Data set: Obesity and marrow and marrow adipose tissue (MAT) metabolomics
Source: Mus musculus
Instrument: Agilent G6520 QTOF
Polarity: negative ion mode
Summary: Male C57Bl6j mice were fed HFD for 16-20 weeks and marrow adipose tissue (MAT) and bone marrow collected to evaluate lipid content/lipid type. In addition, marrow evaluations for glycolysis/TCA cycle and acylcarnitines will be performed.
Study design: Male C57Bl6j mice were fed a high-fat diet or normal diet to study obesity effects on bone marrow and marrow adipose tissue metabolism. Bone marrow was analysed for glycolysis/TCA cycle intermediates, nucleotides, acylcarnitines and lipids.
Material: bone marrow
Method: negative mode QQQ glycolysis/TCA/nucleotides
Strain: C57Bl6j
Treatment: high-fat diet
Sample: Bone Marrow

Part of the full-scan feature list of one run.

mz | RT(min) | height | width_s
1056.108 | 18.40 | 1.8e3 | 13
1040.134 | 18.40 | 1.7e3 | 10
304.057 | 18.42 | 3.6e3 | 10
482.102 | 18.42 | 1.4e3 | 12
1036.122 | 18.42 | 1.2e3 | 9
604.071 | 18.45 | 3.9e3 | 8
609.774 | 18.45 | 1.6e3 | 13
725.016 | 18.45 | 1.5e3 | 14
655.112 | 18.47 | 4.9e3 | 12
709.043 | 18.47 | 3.7e3 | 14
626.038 | 18.47 | 1.4e3 | 9
610.060 | 18.47 | 1.1e3 | 10
607.804 | 18.48 | 2.8e3 | 9
608.055 | 18.50 | 3.6e3 | 9
778.382 | 18.50 | 2.2e3 | 9
583.285 | 18.50 | 1.4e3 | 9
559.070 | 18.50 | 1.2e3 | 48
777.719 | 18.52 | 2.3e3 | 9
668.794 | 18.52 | 1.7e3 | 7
583.036 | 18.52 | 1.5e3 | 11
1167.080 | 18.52 | 1.4e3 | 11
782.353 | 18.53 | 1.5e3 | 10
491.710 | 18.55 | 1.4e3 | 10
898.108 | 18.55 | 1.3e3 | 19
247.043 | 18.57 | 3.1e3 | 26
458.183 | 18.57 | 3.0e3 | 10
781.353 | 18.57 | 2.9e3 | 10
551.773 | 18.57 | 2.9e3 | 9
292.893 | 18.57 | 1.2e3 | 18
162.839 | 18.58 | 1.9e3 | 20
210.932 | 18.58 | 1.7e3 | 27
457.966 | 18.58 | 1.3e3 | 7
683.055 | 18.60 | 3.0e3 | 6
667.081 | 18.60 | 2.9e3 | 7
417.961 | 18.60 | 2.1e3 | 9
442.004 | 18.60 | 1.5e3 | 6
457.972 | 18.60 | 1.5e3 | 7
471.907 | 18.60 | 1.3e3 | 10
400.023 | 18.62 | 3.0e3 | 8
455.931 | 18.62 | 1.5e3 | 9
433.934 | 18.62 | 1.4e3 | 10
469.911 | 18.62 | 1.4e3 | 8
233.925 | 18.62 | 1.3e3 | 28
453.938 | 18.63 | 1.6e3 | 9
258.922 | 18.63 | 1.2e3 | 27
407.281 | 18.63 | 1.2e3 | 29
507.222 | 18.65 | 1.2e3 | 9
288.910 | 18.67 | 2.1e3 | 27
515.284 | 18.67 | 1.1e3 | 23
160.842 | 18.68 | 1.9e3 | 19
775.364 | 18.68 | 1.3e3 | 10
875.440 | 18.68 | 1.3e3 | 11
488.282 | 18.68 | 1.2e3 | 21
489.279 | 18.70 | 2.1e3 | 21
433.298 | 18.70 | 1.4e3 | 48
529.289 | 18.70 | 1.1e3 | 16
513.297 | 18.70 | 1.1e3 | 20
487.285 | 18.72 | 3.6e3 | 22
461.271 | 18.72 | 2.4e3 | 22
470.257 | 18.72 | 1.4e3 | 18
433.296 | 18.72 | 1.3e3 | 42
325.022 | 18.73 | 2.4e3 | 22
877.363 | 18.73 | 1.8e3 | 13
110.899 | 18.73 | 1.6e3 | 22
195.811 | 18.73 | 1.5e3 | 23
116.971 | 18.73 | 1.2e3 | 25
463.269 | 18.73 | 1.2e3 | 22
286.913 | 18.75 | 4.4e3 | 24
108.902 | 18.75 | 2.1e3 | 24
886.851 | 18.75 | 1.6e3 | 9
197.808 | 18.77 | 2.3e3 | 23
883.847 | 18.78 | 3.3e3 | 11
867.873 | 18.78 | 2.5e3 | 13
503.276 | 18.78 | 1.7e3 | 21
256.237 | 18.78 | 1.6e3 | 128
310.901 | 18.78 | 1.1e3 | 20
345.090 | 18.78 | 1.1e3 | 21
208.935 | 18.80 | 3.9e3 | 25
400.007 | 18.80 | 1.6e3 | 9
384.034 | 18.80 | 1.4e3 | 8
564.924 | 18.80 | 1.2e3 | 13
935.839 | 18.82 | 1.1e3 | 10
924.849 | 18.83 | 2.3e3 | 11
933.338 | 18.83 | 1.4e3 | 11
858.889 | 18.83 | 1.3e3 | 17
913.857 | 18.85 | 4.4e3 | 12
905.867 | 18.85 | 3.0e3 | 10
915.362 | 18.85 | 1.4e3 | 11
482.011 | 18.85 | 1.4e3 | 11
154.932 | 18.87 | 4.1e3 | 29
307.080 | 18.87 | 2.3e3 | 8
497.986 | 18.87 | 2.1e3 | 10
460.029 | 18.88 | 3.7e3 | 12
170.902 | 18.88 | 2.5e3 | 25
291.083 | 18.90 | 2.8e3 | 13
312.891 | 18.90 | 2.5e3 | 11
292.871 | 18.90 | 1.5e3 | 16
178.972 | 18.90 | 1.5e3 | 43
724.327 | 18.91 | 1.9e3 | 19
156.928 | 18.93 | 2.0e3 | 8
350.826 | 18.95 | 1.2e3 | 31
412.826 | 18.95 | 1.1e3 | 13
999.089 | 18.98 | 2.1e3 | 18
999.291 | 18.98 | 1.9e3 | 19
488.795 | 19.00 | 2.4e3 | 37
472.819 | 19.00 | 1.9e3 | 14
291.032 | 19.00 | 1.4e3 | 48
826.747 | 19.01 | 4.2e3 | 15
578.239 | 19.01 | 1.5e3 | 14
284.268 | 19.01 | 1.3e3 | 140
708.696 | 19.01 | 1.2e3 | 8
832.578 | 19.01 | 1.1e3 | 18
707.926 | 19.03 | 4.2e3 | 13
707.783 | 19.03 | 3.2e3 | 12
825.749 | 19.05 | 4.0e3 | 14
708.211 | 19.05 | 3.4e3 | 14
708.498 | 19.05 | 1.7e3 | 11
708.070 | 19.06 | 4.2e3 | 13
708.354 | 19.06 | 2.3e3 | 14
256.235 | 19.06 | 1.5e3 | 12
827.084 | 19.06 | 1.3e3 | 14
999.695 | 19.06 | 1.3e3 | 20
492.791 | 19.06 | 1.2e3 | 46
707.642 | 19.06 | 1.1e3 | 13
999.493 | 19.08 | 1.6e3 | 17
995.897 | 19.08 | 1.6e3 | 12
998.891 | 19.10 | 1.7e3 | 15
996.095 | 19.10 | 1.3e3 | 17
472.821 | 19.11 | 2.2e3 | 40
134.926 | 19.13 | 2.1e3 | 46
602.746 | 19.13 | 1.6e3 | 38
118.952 | 19.13 | 1.4e3 | 51
586.772 | 19.16 | 4.0e3 | 39
722.705 | 19.18 | 1.3e3 | 37
368.836 | 19.23 | 3.5e3 | 42
78.959 | 19.23 | 3.3e3 | 48
129.039 | 19.25 | 1.4e3 | 58
706.731 | 19.25 | 1.2e3 | 39
252.925 | 19.30 | 2.8e3 | 47
312.881 | 19.30 | 2.6e3 | 37
588.746 | 19.30 | 2.3e3 | 37
564.790 | 19.30 | 1.9e3 | 38
570.798 | 19.33 | 2.7e3 | 39
374.847 | 19.33 | 2.4e3 | 36
175.947 | 19.33 | 1.4e3 | 39
470.811 | 19.33 | 1.2e3 | 40
454.824 | 19.35 | 2.1e3 | 25
592.751 | 19.35 | 1.2e3 | 24
376.842 | 19.35 | 1.1e3 | 20
434.865 | 19.36 | 3.8e3 | 37
332.881 | 19.36 | 2.2e3 | 35
474.807 | 19.36 | 2.1e3 | 18
336.887 | 19.38 | 5.0e3 | 42
296.881 | 19.40 | 3.7e3 | 33
156.934 | 19.40 | 2.4e3 | 43
468.812 | 19.40 | 1.3e3 | 38
476.818 | 19.41 | 1.1e3 | 41
554.807 | 19.41 | 1.1e3 | 24
572.765 | 19.43 | 3.3e3 | 33
316.877 | 19.43 | 1.8e3 | 26
556.787 | 19.43 | 1.6e3 | 28
708.700 | 19.43 | 1.5e3 | 31
346.873 | 19.43 | 1.4e3 | 18
394.847 | 19.45 | 2.2e3 | 27
560.876 | 19.45 | 1.4e3 | 17
134.866 | 19.45 | 1.2e3 | 15
376.838 | 19.46 | 1.3e3 | 26
348.866 | 19.46 | 1.3e3 | 15
356.860 | 19.48 | 2.1e3 | 42
412.882 | 19.48 | 1.7e3 | 28
348.869 | 19.48 | 1.1e3 | 13
428.857 | 19.50 | 3.6e3 | 29
158.926 | 19.50 | 2.5e3 | 26
548.816 | 19.53 | 1.6e3 | 32
416.844 | 19.53 | 1.2e3 | 27
436.829 | 19.54 | 4.9e3 | 29
474.808 | 19.54 | 2.4e3 | 6
576.767 | 19.54 | 1.3e3 | 26
698.681 | 19.58 | 2.3e3 | 6
579.987 | 19.61 | 4.6e3 | 6
346.059 | 19.61 | 3.1e3 | 6
715.921 | 19.61 | 2.5e3 | 6
501.985 | 19.61 | 1.8e3 | 6
249.973 | 19.61 | 1.2e3 | 8
275.090 | 19.63 | 3.9e3 | 8
247.056 | 19.63 | 3.8e3 | 7
519.994 | 19.63 | 3.0e3 | 6
617.944 | 19.63 | 2.7e3 | 6
229.046 | 19.63 | 2.1e3 | 6
601.967 | 19.63 | 1.9e3 | 7
883.027 | 19.63 | 1.9e3 | 5
603.936 | 19.63 | 1.5e3 | 6
150.042 | 19.63 | 1.2e3 | 7
564.977 | 19.64 | 3.7e3 | 5
317.099 | 19.64 | 2.4e3 | 7
679.155 | 19.64 | 2.2e3 | 7
1088.166 | 19.64 | 2.1e3 | 4
435.985 | 19.64 | 2.1e3 | 8
422.010 | 19.64 | 1.9e3 | 7
602.935 | 19.64 | 1.6e3 | 5
